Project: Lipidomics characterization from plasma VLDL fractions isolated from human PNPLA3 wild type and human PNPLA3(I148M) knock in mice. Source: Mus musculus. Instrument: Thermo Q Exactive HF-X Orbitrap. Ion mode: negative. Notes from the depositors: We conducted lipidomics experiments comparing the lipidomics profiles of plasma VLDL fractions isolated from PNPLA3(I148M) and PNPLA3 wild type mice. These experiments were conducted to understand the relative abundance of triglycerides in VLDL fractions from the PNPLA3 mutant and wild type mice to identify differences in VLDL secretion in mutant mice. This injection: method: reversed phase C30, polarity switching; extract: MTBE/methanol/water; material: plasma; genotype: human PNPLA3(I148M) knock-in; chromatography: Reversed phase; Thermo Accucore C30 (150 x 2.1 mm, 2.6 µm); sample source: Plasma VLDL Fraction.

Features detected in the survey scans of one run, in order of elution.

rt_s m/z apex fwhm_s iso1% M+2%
1475 333.9385 8.8e4 8 - -
1475 737.5799 5.4e4 7 - -
1476 352.8540 1.0e5 6 - -
1476 264.9344 9.5e4 12 - -
1476 231.0485 9.2e4 11 - -
1477 511.4739 1.0e5 11 - -
1477 586.9035 8.3e4 12 - -
1477 536.9292 6.2e4 9 - -
1478 262.9895 1.1e5 31 - -
1478 578.8699 7.4e4 12 - -
1478 279.1210 7.2e4 11 - -
1478 444.9735 6.1e4 5 - -
1479 236.1057 1.1e5 47 - -
1479 229.9374 7.9e4 4 - -
1480 840.9470 9.9e4 11 - -
1480 384.0838 8.2e4 6 - -
1480 341.1584 6.6e4 12 - -
1481 314.1090 1.0e5 20 - -
1481 482.4666 8.6e4 12 - -
1481 301.5266 8.3e4 45 - -
1482 224.8078 1.7e5 10 - -
1482 399.9601 1.0e5 7 - -
1482 702.5890 9.4e4 11 - -
1482 456.8981 8.4e4 13 - -
1482 586.8384 8.2e4 18 - -
1482 584.9059 7.4e4 9 - -
1483 620.8643 1.2e5 41 - -
1483 378.9184 1.0e5 20 - -
1483 344.0910 9.8e4 11 - -
1483 249.2139 8.2e4 11 - -
1485 250.1592 1.0e5 25 - -
1485 719.5874 1.0e5 8 - -
1485 548.8837 7.6e4 9 - -
1486 311.1692 1.7e5 16 - -
1486 472.9360 1.0e5 5 - -
1486 486.4240 9.7e4 10 - -
1486 229.1080 6.0e4 9 - -
1487 471.1461 9.4e4 10 - -
1488 736.5868 1.0e5 12 - -
1488 763.6060 7.8e4 7 - -
1488 403.1588 7.1e4 9 - -
1488 793.6299 1.2e5 42 - -
1488 358.0868 1.0e5 29 - -
1488 440.4196 9.5e4 9 - -
1488 514.9216 9.1e4 12 - -
1489 457.1668 9.3e4 14 - -
1489 920.9537 8.1e4 19 - -
1490 292.0903 1.4e5 37 - -
1490 331.1131 1.2e5 11 - -
1490 250.9642 8.3e4 18 - -
1490 208.0726 7.1e4 4 - -
1490 539.5060 7.1e4 6 - -
1491 838.9488 1.3e5 123 - -
1491 702.5888 8.9e4 4 - -
1491 460.8914 8.8e4 7 - -
1492 248.8284 1.4e5 48 - -
1492 257.9396 1.3e5 61 - -
1492 625.5772 9.4e4 27 - -
1492 253.0891 9.4e4 16 - -
1492 514.4547 8.4e4 8 - -
1492 588.8355 8.0e4 16 - -
1492 203.0203 5.4e4 6 - -
1493 570.8903 1.1e5 110 - -
1493 737.5808 9.4e4 17 - -
1493 551.5414 9.2e4 17 - -
1493 276.1036 7.6e4 13 - -
1494 426.9515 1.1e5 13 - -
1494 243.1028 9.8e4 16 - -
1494 200.9189 9.5e4 17 - -
1494 584.9063 9.5e4 13 - -
1494 345.9828 6.0e4 7 - -
1495 325.1845 1.8e5 23 - -
1495 537.5260 1.3e5 74 - -
1495 710.6493 9.9e4 8 - -
1495 384.0837 8.1e4 10 - -
1496 273.1206 1.5e5 57 - -
1496 696.6589 1.1e5 44 - -
1496 247.7957 9.9e4 26 - -
1496 586.9031 9.7e4 7 - -
1496 779.7501 8.8e4 18 - -
1496 852.9651 7.8e4 15 - -
1497 230.0413 1.0e5 31 - -
1497 467.9482 8.7e4 17 - -
1498 386.1300 1.2e5 31 - -
1498 472.9361 9.3e4 20 - -
1498 402.9850 8.5e4 34 - -
1499 344.0908 9.2e4 24 - -
1500 525.4712 9.3e4 10 - -
1500 361.1487 7.8e4 8 - -
1501 572.8877 1.2e5 10 - -
1501 399.9603 9.1e4 16 - -
1501 247.0940 9.1e4 20 - -
1501 440.4194 7.5e4 12 - -
1502 229.9374 9.6e4 8 - -
1502 840.9464 9.3e4 25 - -
1502 486.4232 9.2e4 12 - -
1502 719.5866 9.6e4 19 - -
1502 262.1235 8.5e4 16 - -
1502 522.9109 7.9e4 21 - -
1503 736.5862 1.4e5 13 - -
1503 428.1016 1.2e5 57 - -
1503 702.5881 9.9e4 16 - -
1503 544.9669 9.8e4 29 - -
1503 400.1086 8.0e4 29 - -
1504 224.8040 1.8e5 29 - -
1504 731.6229 1.4e5 18 - -
1504 249.0232 9.8e4 22 - -
1504 508.8940 8.5e4 13 - -
1504 535.9357 6.3e4 6 - -
1505 294.1795 1.4e5 37 - -
1505 401.9260 1.0e5 7 - -
1506 346.8723 1.2e5 9 - -
1506 228.9813 6.4e4 4 - -
1507 229.0495 1.3e5 7 - -
1507 798.6070 1.2e5 29 - -
1507 333.9387 7.8e4 5 - -
1508 219.0983 9.7e4 15 - -
1508 358.0871 9.5e4 10 - -
1509 427.1563 1.1e5 21 - -
1509 510.8822 1.0e5 14 - -
1509 269.1401 1.0e5 33 - -
1509 597.5460 1.0e5 18 - -
1509 454.4359 9.0e4 4 - -
1509 586.8377 8.0e4 5 - -
1509 385.1344 7.6e4 15 - -
1509 584.8402 6.9e4 7 - -
1509 500.9065 1.2e5 31 - -
1509 249.1171 9.9e4 13 - -
1509 620.8646 9.8e4 11 - -
1509 208.0495 9.6e4 4 - -
1509 586.9037 7.7e4 14 - -
1509 356.9787 5.4e4 6 - -
1510 313.0466 1.2e5 36 - -
1510 262.9894 9.1e4 14 - -
1510 572.8875 8.9e4 12 - -
1510 229.9374 7.9e4 6 - -
1511 248.9493 1.9e5 4 - -
1511 387.1644 6.2e4 4 - -
1512 471.4045 1.4e5 47 - -
1512 385.9391 9.1e4 34 - -
1512 514.4543 8.6e4 8 - -
1512 584.9063 8.4e4 9 - -
1513 594.9637 1.2e5 71 - -
1513 248.8270 1.1e5 13 - -
1514 384.0834 8.3e4 9 - -
1515 248.7298 1.1e5 18 - -
1515 297.0818 7.4e4 9 - -
1515 301.5270 7.3e4 10 - -
1516 230.0413 1.0e5 18 - -
1516 231.0484 1.1e5 32 - -
1516 314.1089 1.0e5 17 - -
1516 213.0991 1.0e5 39 - -
1516 606.8487 9.4e4 4 - -
1516 341.1083 8.6e4 11 - -
1516 489.9300 6.1e4 5 - -
1518 278.1109 1.7e5 24 - -
1518 253.0889 1.4e5 16 - -
1518 224.8079 1.2e5 15 - -
1518 202.9180 1.1e5 16 - -
1518 381.1510 1.0e5 13 - -
1518 365.1351 8.9e4 11 - -
1518 279.1212 8.6e4 6 - -
1519 275.1367 1.1e5 9 - -
1519 521.9143 1.0e5 8 - -
1519 435.8944 9.9e4 8 - -
1519 246.1211 9.7e4 6 - -
1519 385.1468 8.9e4 12 - -
1519 300.1315 8.6e4 11 - -
1519 578.8700 8.0e4 15 - -
1519 248.8298 7.6e4 18 - -
1520 724.8742 2.1e5 7 - -
1520 315.1427 1.9e5 6 - -
1520 311.0976 1.8e5 7 - -
1520 344.1191 1.8e5 8 - -
1520 266.9104 1.6e5 8 - -
1520 411.1616 1.6e5 11 - -
1520 304.1266 1.4e5 12 - -
1520 219.1096 1.2e5 7 - -
1520 287.1477 1.1e5 7 - -
1520 313.1137 1.0e5 4 - -
1520 216.1122 9.6e4 6 - -
1520 349.1403 8.9e4 7 - -
1520 379.1505 8.2e4 9 - -
1520 421.9424 7.1e4 4 - -
1520 384.1142 6.0e4 7 - -
1520 398.1296 5.6e4 5 - -
1521 356.1194 1.9e5 8 - -
1521 258.1212 1.8e5 10 - -
1521 333.1533 1.6e5 7 - -
1521 792.8615 1.4e5 5 - -
1521 345.1535 1.3e5 6 - -
1521 257.1256 1.2e5 20 - -
1521 318.1420 1.1e5 8 - -
1521 255.1098 1.0e5 23 - -
1521 604.8732 1.0e5 7 - -
1521 355.1741 1.0e5 9 - -
1521 401.1414 1.0e5 11 - -
1521 385.9391 9.5e4 4 - -
1521 345.1034 9.5e4 10 - -
1521 399.9599 9.3e4 11 - -
